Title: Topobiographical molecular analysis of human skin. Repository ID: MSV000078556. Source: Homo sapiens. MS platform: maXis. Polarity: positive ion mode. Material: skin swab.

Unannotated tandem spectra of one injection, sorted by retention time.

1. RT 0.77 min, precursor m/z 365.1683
158.974 88
188.066 73
232.068 81
247.122 81
254.094 85
302.333 100
305.849 81
317.843 77
321.858 88
336.211 73
357.381 88

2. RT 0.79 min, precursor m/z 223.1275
94.065 5
103.054 19
105.071 6
107.085 5
120.081 100
121.088 8
122.098 12
123.123 5
130.069 5
137.009 3
143.097 8
145.042 7
165.030 4
165.058 7
171.137 5
175.050 6
175.090 6
192.096 6
206.087 6
207.036 5
221.061 5
221.117 7

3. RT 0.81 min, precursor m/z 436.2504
103.060 9
104.065 8
105.069 100
106.073 15
122.049 6
122.095 55
123.101 14
123.119 7
128.103 7
149.063 6
182.088 7
220.102 8
237.117 8
243.125 6
279.089 8
285.096 7
303.178 8
309.204 8
338.106 6
406.713 6
425.199 7
434.244 7

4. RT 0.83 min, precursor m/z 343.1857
95.062 9
105.033 51
106.039 7
107.037 7
110.072 9
144.076 6
155.030 8
163.075 100
164.079 15
185.162 12
198.133 7
199.145 7
209.098 8
215.145 7
229.154 7
238.123 8
242.079 7
261.025 8
272.166 7
323.683 8
325.184 7
341.265 7

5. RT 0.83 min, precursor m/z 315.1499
105.035 36
105.069 8
106.048 12
109.100 7
122.098 11
133.059 7
144.045 7
148.993 7
149.059 100
150.062 15
151.064 7
182.147 7
183.109 13
184.117 7
187.072 7
200.089 7
211.105 7
244.112 7
267.115 7
273.964 7
303.184 7
313.165 7

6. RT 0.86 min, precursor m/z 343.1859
99.052 6
105.034 54
106.039 7
110.070 6
125.074 7
133.088 6
140.080 6
157.079 6
163.075 100
164.079 19
175.113 5
184.149 5
185.089 6
189.010 6
204.998 6
205.075 5
231.130 5
243.001 6
273.092 7
292.146 6
308.672 6
328.123 6

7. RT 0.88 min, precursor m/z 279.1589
91.055 7
94.059 6
110.074 7
114.055 6
116.071 70
117.074 9
119.049 12
121.064 6
132.907 7
136.075 100
137.079 32
138.077 6
139.051 9
141.094 7
147.045 15
149.020 12
161.095 7
176.941 6
211.000 7
257.088 8
262.105 17
277.188 7

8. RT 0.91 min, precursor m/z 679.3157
160.986 5
190.992 5
193.039 5
243.916 6
337.104 48
338.107 22
339.110 9
364.828 5
365.135 100
366.141 36
367.146 9
368.128 5
403.175 5
414.938 5
442.112 5
447.484 7
463.212 5
486.222 5
518.135 5
552.261 5
613.572 5
614.301 6

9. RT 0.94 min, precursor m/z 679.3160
110.074 6
120.060 6
154.094 5
184.208 6
189.043 7
207.059 5
239.105 5
249.008 5
253.094 6
280.042 6
326.921 5
337.102 44
338.105 19
365.134 100
366.138 23
367.149 9
404.214 5
413.174 5
494.155 5
556.208 6
575.132 5
660.032 6

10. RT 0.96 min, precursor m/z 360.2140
105.033 33
106.037 7
138.133 3
141.009 3
147.077 4
151.053 3
163.075 100
164.040 3
164.079 12
185.165 12
194.925 4
203.095 3
203.138 3
211.104 3
213.158 5
226.115 3
245.132 3
247.136 4
250.089 3
261.105 3
261.141 3
312.175 3

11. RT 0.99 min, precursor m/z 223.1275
103.053 10
104.059 12
107.072 7
120.081 100
121.079 6
129.082 7
131.005 6
140.129 6
143.013 6
144.085 6
151.038 7
166.086 49
167.089 12
169.085 6
175.087 6
177.102 33
184.004 12
189.131 6
197.074 6
202.026 6
211.150 7
221.236 7

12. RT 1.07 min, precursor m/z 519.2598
110.072 5
118.065 21
130.062 7
132.080 8
144.081 19
145.087 5
146.059 58
147.063 5
159.091 14
170.061 9
187.927 4
188.070 100
189.075 7
190.078 6
205.097 92
206.100 21
207.102 5
261.137 4
337.101 4
498.490 5
506.976 4
507.607 4

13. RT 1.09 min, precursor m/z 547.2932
91.055 3
115.054 5
118.064 13
132.087 6
133.084 4
143.074 4
144.080 11
146.061 40
156.074 3
159.092 9
170.064 5
188.071 85
189.074 13
190.082 4
205.097 100
206.101 27
207.104 6
231.168 7
233.126 3
337.099 5
343.148 3
346.197 3

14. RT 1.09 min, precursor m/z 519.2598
95.058 3
115.052 4
118.065 12
132.079 6
133.086 3
142.064 4
144.081 17
146.061 43
147.062 6
159.093 7
160.087 3
170.060 9
187.868 3
188.070 100
189.075 12
190.076 4
205.097 96
206.099 20
312.200 3
337.105 4
447.135 3
502.228 3

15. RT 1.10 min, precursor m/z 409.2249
115.057 7
117.058 9
118.065 23
119.065 5
130.066 5
131.077 4
132.080 11
142.064 8
143.074 9
144.080 13
146.060 63
147.063 8
159.091 11
170.058 8
188.070 89
189.074 16
193.101 4
205.097 100
206.099 20
207.104 5
221.097 4
291.151 4

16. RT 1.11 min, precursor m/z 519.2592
98.063 2
110.072 2
116.063 3
117.058 3
118.066 11
130.064 4
132.080 5
142.066 6
143.071 2
144.083 13
145.082 2
146.060 35
147.065 3
159.093 14
170.060 8
188.070 90
189.075 10
205.097 100
206.102 14
207.104 4
216.143 2
337.138 2

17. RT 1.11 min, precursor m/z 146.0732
78.907 6
84.992 6
91.055 11
102.043 4
115.054 11
116.052 4
116.988 5
117.058 24
117.855 6
118.065 80
119.072 7
120.077 5
122.018 4
127.052 9
142.068 8
142.985 4
143.072 5
144.055 3
144.080 100
144.142 4

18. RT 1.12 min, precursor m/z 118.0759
89.036 100
115.055 57
116.049 98

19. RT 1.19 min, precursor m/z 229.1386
105.029 13
113.066 11
115.088 12
116.070 100
117.074 13
118.087 24
120.078 12
135.945 8
138.091 9
146.966 8
149.058 18
150.063 8
151.038 10
151.170 9
155.077 9
156.074 8
160.989 10
163.942 13
167.067 10
168.995 8
183.114 30
211.096 13

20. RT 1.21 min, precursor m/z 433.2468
110.070 4
118.065 7
132.079 7
142.070 7
143.070 12
144.080 11
145.087 8
146.061 36
147.063 7
148.068 4
149.058 5
163.079 6
188.070 80
189.074 15
191.085 5
203.024 5
205.097 100
206.100 31
261.113 5
315.161 5
372.064 5
431.189 5

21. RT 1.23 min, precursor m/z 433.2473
115.053 4
115.086 4
116.044 4
117.066 5
118.064 16
132.081 4
144.079 10
145.084 4
146.060 21
147.071 6
159.092 15
160.097 5
170.056 4
188.070 73
189.074 4
205.098 100
206.101 11
218.994 5
223.088 4
225.107 5
233.081 5
260.164 5

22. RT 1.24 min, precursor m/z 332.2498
105.034 19
136.078 4
140.047 5
142.035 5
142.064 5
146.066 4
149.060 100
150.062 16
151.073 5
159.096 5
170.928 5
183.114 5
199.179 8
200.100 4
201.193 5
209.000 4
227.177 9
243.026 4
275.169 4
289.117 6
292.098 4
317.115 10

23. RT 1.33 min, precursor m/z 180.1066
95.973 40
96.960 34
96.995 33
97.969 40
100.034 38
111.013 34
125.097 38
137.058 38
139.965 36
141.958 67
142.961 41
143.106 100
144.106 47
148.048 43
152.017 36
159.968 34
162.002 43
162.078 57
165.086 40
170.921 38
171.082 45
178.059 38

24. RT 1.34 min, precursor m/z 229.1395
116.071 44
117.072 8
118.086 35
119.086 3
121.101 3
127.086 3
138.094 4
139.092 3
149.059 8
155.119 4
160.961 3
163.939 4
171.092 3
183.113 100
184.117 25
187.959 3
195.030 4
195.108 3
197.071 3
201.117 4
210.954 4
211.108 6

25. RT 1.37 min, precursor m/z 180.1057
97.971 43
107.083 19
109.042 18
110.060 18
111.011 20
115.082 18
122.975 16
124.049 18
127.054 19
136.986 18
143.108 100
144.109 17
147.077 22
155.119 16
155.975 21
158.982 22
159.981 16
165.053 17
165.087 27
168.104 22
170.072 19
178.128 23

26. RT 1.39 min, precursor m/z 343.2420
105.034 42
106.036 11
114.088 5
132.971 4
136.074 13
163.075 100
164.007 5
164.078 13
183.099 90
183.866 5
186.075 5
191.000 4
203.141 5
231.073 5
263.227 5
267.118 5
268.166 6
281.118 5
297.159 7
317.131 5
324.238 5
341.254 6

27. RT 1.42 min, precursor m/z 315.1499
105.033 42
107.039 6
108.971 7
111.013 7
113.058 8
114.059 8
125.099 6
132.100 7
134.065 10
143.061 6
149.059 100
150.062 36
169.797 7
170.048 8
180.086 7
183.099 5
183.138 8
209.046 9
241.018 6
256.744 8
294.045 7
294.676 7

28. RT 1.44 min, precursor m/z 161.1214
89.037 5
91.056 3
105.035 10
106.062 2
114.092 3
115.054 14
116.029 3
116.057 3
117.060 9
118.062 2
118.091 3
127.054 6
128.048 4
129.041 7
129.059 3
138.024 3
138.988 3
142.066 4
143.072 19
143.982 3
144.081 100
145.085 17

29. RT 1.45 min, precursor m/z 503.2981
115.057 4
117.072 5
118.075 5
127.010 5
127.991 4
143.070 9
144.052 6
144.081 100
145.084 23
149.063 5
150.070 5
155.065 4
161.106 19
162.109 5
187.023 5
261.153 6
365.200 5
372.153 5
401.492 6
404.046 6
411.208 7
495.770 7

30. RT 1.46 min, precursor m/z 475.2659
91.059 5
105.944 6
106.048 4
115.050 5
117.069 10
136.073 4
143.070 8
144.081 100
145.084 16
161.106 42
162.107 5
179.007 4
196.926 5
227.025 4
245.141 5
261.150 5
311.122 4
379.193 5
401.887 5
412.228 5
452.511 6
455.142 5

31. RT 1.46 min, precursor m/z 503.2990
118.073 4
132.085 5
143.076 7
144.054 6
144.081 100
145.084 18
149.887 6
156.062 5
161.106 32
162.110 4
163.115 5
171.103 5
181.054 4
224.081 5
271.022 5
277.976 5
293.166 5
307.071 5
310.810 6
348.699 5
488.883 5
501.742 6

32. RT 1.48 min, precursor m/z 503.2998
108.926 6
118.062 5
127.057 6
142.061 6
144.013 5
144.081 100
145.082 15
161.107 55
162.112 8
218.021 6
243.181 5
244.013 5
244.121 5
271.003 6
273.075 6
309.238 5
329.100 6
337.105 6
372.659 8
422.137 5
454.285 5
498.700 6

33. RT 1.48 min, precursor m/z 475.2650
93.059 7
117.070 6
123.101 6
132.083 5
137.079 5
144.080 100
145.084 15
157.022 6
161.107 61
162.109 11
192.992 6
201.119 6
227.013 7
235.046 8
251.019 5
257.082 5
261.107 6
283.115 6
300.131 7
348.046 5
465.753 5
472.250 6

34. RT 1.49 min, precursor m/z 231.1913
109.069 8
116.070 100
117.075 16
118.084 9
123.121 11
129.098 10
132.100 34
142.064 8
147.113 8
153.130 9
156.072 9
156.107 9
160.956 8
171.092 9
183.005 8
183.114 14
185.165 9
208.053 10
208.116 12
217.094 9
218.097 9
229.153 25

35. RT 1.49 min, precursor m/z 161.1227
91.053 2
105.033 8
115.054 9
116.058 3
117.058 15
118.063 3
124.847 2
142.064 7
143.072 10
144.081 100
145.085 20
155.057 5

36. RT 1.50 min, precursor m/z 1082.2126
117.068 6
128.065 7
144.081 100
145.086 12
146.056 6
161.107 53
162.113 6
259.110 7
261.139 6
365.071 6
457.112 6
484.803 7
509.194 6
593.036 6
617.607 6
653.870 6
654.531 7
906.189 6
922.012 6

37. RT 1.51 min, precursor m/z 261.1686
86.091 3
120.080 3
125.099 3
130.050 18
132.101 100
133.103 10
137.058 3
143.103 3
148.060 5
150.056 5
171.149 3
197.124 3
198.112 44
199.110 6
200.066 3
200.125 3
216.139 5
220.990 3
243.780 3
244.118 42
245.091 5
245.118 5

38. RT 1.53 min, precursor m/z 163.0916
91.054 6
100.931 6
105.032 42
106.036 8
115.054 6
116.059 8
117.063 19
118.062 7
139.979 7
142.065 8
143.070 15
143.994 8
144.081 100
145.086 12
146.073 5
148.110 6
155.061 8

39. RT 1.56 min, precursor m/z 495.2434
110.072 8
115.089 9
130.046 8
146.078 9
180.132 8
201.122 7
247.172 9
253.917 8
278.083 8
317.988 9
323.093 10
327.856 9
337.104 100
338.105 30
363.148 10
364.149 9
374.223 9
380.150 7
413.715 11
453.214 10
487.921 9
490.000 10

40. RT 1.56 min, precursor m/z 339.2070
105.035 7
106.034 4
120.084 4
134.042 4
138.124 4
138.140 4
158.992 4
163.072 4
181.084 24
182.084 7
183.099 5
208.099 4
224.108 4
225.076 4
281.121 4
281.151 4
296.926 4
301.024 4
337.106 100

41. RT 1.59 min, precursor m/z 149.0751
104.945 25
105.035 100
106.038 21
107.054 21
114.986 35
117.040 28
121.097 22
123.978 25
129.095 28
130.011 25
130.050 22

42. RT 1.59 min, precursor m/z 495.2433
110.072 9
165.066 8
181.086 13
185.046 7
190.089 7
244.075 9
245.138 7
255.141 7
271.166 8
335.140 9
337.104 100
338.107 25
339.046 8
339.114 12
339.207 8
350.171 8
377.263 9
419.197 9
448.805 11
489.982 9
492.212 12
493.700 9

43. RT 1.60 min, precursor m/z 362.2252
105.032 42
106.040 13
107.045 6
155.066 7
159.102 6
163.075 100
164.079 20
164.101 6
170.064 7
174.091 8
187.069 6
189.073 8
198.774 7
199.062 19
204.082 8
231.092 6
232.083 7
244.158 7
335.056 8
343.149 13
344.159 7
346.685 8

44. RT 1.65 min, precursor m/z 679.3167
105.039 6
122.068 6
218.996 6
226.121 7
249.167 6
264.089 7
293.053 6
300.138 6
306.023 6
337.104 57
338.109 19
365.090 9
365.135 100
366.138 38
367.136 9
410.100 7
438.411 7
446.983 7
461.548 7
533.674 7
560.139 6
644.190 6

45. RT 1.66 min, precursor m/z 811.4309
94.984 54
110.069 100
130.050 54
136.050 54
138.056 51
143.081 59
183.117 54
197.012 56
211.111 100
235.122 54
249.101 56
277.036 54
312.108 59
346.053 63
365.134 83
463.224 66
508.247 56
564.052 68
567.154 56
598.622 59
760.409 59
807.671 68

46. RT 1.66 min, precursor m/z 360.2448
105.033 22
106.036 11
107.015 6
110.068 5
112.111 6
149.063 6
156.072 5
163.075 100
164.077 6
178.997 6
199.181 8
204.062 6
227.172 7
230.151 5
231.098 9
232.074 5
240.090 5
243.132 7
247.133 11
328.177 6
330.971 6
342.202 6

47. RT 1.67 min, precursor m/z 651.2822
129.100 5
175.108 6
190.083 5
204.092 6
220.993 4
249.064 6
307.140 6
319.063 5
337.105 100
338.106 13
339.112 12
339.661 5
459.078 4
461.685 5
486.209 7
511.058 5
511.219 5
512.074 5
567.083 6
641.055 5
648.310 5
648.543 6

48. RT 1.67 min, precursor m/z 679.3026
168.192 6
191.132 8
192.018 6
211.124 7
221.993 9
251.145 6
267.063 6
335.180 5
337.104 74
338.108 28
339.115 7
365.134 100
365.196 6
366.147 23
367.149 10
405.026 6
425.182 7
483.088 6
491.714 6
562.169 7
567.940 8
677.612 6

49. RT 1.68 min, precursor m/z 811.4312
110.072 100
111.072 31
130.055 35
144.073 35
167.103 34
183.119 30
184.114 34
211.109 52
213.112 34
221.107 29
235.082 29
239.111 52
241.083 29
249.098 42
356.138 34
396.171 30
508.230 30
508.288 35
555.148 30
556.601 31
581.554 40
725.343 32

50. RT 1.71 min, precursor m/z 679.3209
105.043 6
124.985 5
163.079 5
185.065 5
189.078 5
217.076 5
224.009 5
240.164 4
278.836 6
320.023 5
329.002 5
336.207 5
337.102 46
338.105 7
339.107 8
343.144 7
359.119 4
365.135 100
366.140 18
367.132 9
509.827 6
676.049 5

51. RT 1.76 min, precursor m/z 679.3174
110.073 7
130.032 7
156.037 8
185.097 8
289.149 8
319.141 7
324.173 7
325.197 7
337.104 80
338.108 13
365.135 100
366.137 23
367.148 14
370.133 10
378.171 8
437.654 8
489.657 8
531.645 9
609.647 9
630.281 10
667.310 8
677.492 8

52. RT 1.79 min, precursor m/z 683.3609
98.063 20
105.065 22
110.071 39
123.053 20
127.095 23
239.113 25
250.107 21
274.078 21
337.110 34
338.113 43
349.144 23
365.141 66
366.140 100
486.911 26
591.855 21
616.283 28
625.777 21
676.970 27
680.067 28
680.306 24
680.555 24
681.094 24

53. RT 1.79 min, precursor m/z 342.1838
105.033 42
110.070 7
156.077 12
158.117 8
159.134 7
163.075 100
164.081 12
183.118 15
213.105 8
213.128 9
225.079 8
228.147 8
241.136 7
299.090 8
299.188 7
300.028 7
309.255 7
331.662 8
333.651 7
340.164 13
340.663 8
342.181 12

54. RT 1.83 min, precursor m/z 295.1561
81.972 4
103.055 15
107.047 7
120.081 85
121.083 11
130.049 14
136.075 34
149.060 5
166.087 100
167.090 18
182.082 6
183.083 5
186.088 19
187.097 7
207.100 5
232.096 16
239.240 6
245.079 5
249.148 7
250.104 5
257.243 8
278.101 39

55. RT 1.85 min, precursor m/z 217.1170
91.061 5
103.054 8
105.033 10
107.087 5
115.054 8
116.060 7
117.071 5
118.088 5
120.079 7
128.049 7
130.069 5
142.061 5
143.072 20
144.081 100
145.082 12
153.090 5
156.062 7
164.091 6
171.092 9
179.087 5
183.063 5
205.061 6

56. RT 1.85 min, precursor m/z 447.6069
105.031 62
126.057 88
129.100 62
134.053 83
171.077 65
221.150 60
226.121 62
253.096 97
262.139 100
270.146 75
306.680 70
368.223 97
385.257 68
406.207 80
417.952 65
426.204 90
437.729 65
438.728 75
441.916 75
442.254 78
444.544 70
445.904 85

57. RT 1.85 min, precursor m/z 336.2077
110.071 30
129.102 47
193.101 23
209.115 23
209.139 30
211.136 23
221.114 24
249.120 32
252.129 24
253.089 36
270.146 61
280.122 24
281.125 25
298.133 29
307.154 21
310.856 21
324.177 34
326.916 23
329.671 31
331.673 100
331.925 23
332.180 21

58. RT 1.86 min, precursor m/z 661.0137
110.070 100
187.066 45
208.113 33
365.139 74
411.168 61
428.184 73
470.194 44
492.723 59
505.177 36
552.224 36
634.968 42
635.241 35
638.555 34
642.117 41
646.291 35
654.253 46
655.297 53
655.620 51
657.294 46
657.373 34
658.153 39
659.060 35

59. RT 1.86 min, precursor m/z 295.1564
103.054 11
103.082 4
120.080 100
121.085 5
130.049 8
136.076 38
137.080 14
149.060 7
166.017 4
166.086 90
167.091 10
168.058 4
186.091 11
206.098 6
232.097 14
233.104 6
249.157 11
257.244 5
278.102 24
278.145 9
279.099 9
295.161 14

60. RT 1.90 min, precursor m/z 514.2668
103.057 19
110.071 69
130.049 26
148.059 79
183.112 40
199.073 23
211.113 25
217.081 23
222.113 21
235.092 93
236.097 17
239.112 22
267.106 55
303.146 18
326.144 19
496.205 19
496.703 29
505.212 100
505.706 43
506.207 22
509.229 18
512.270 19
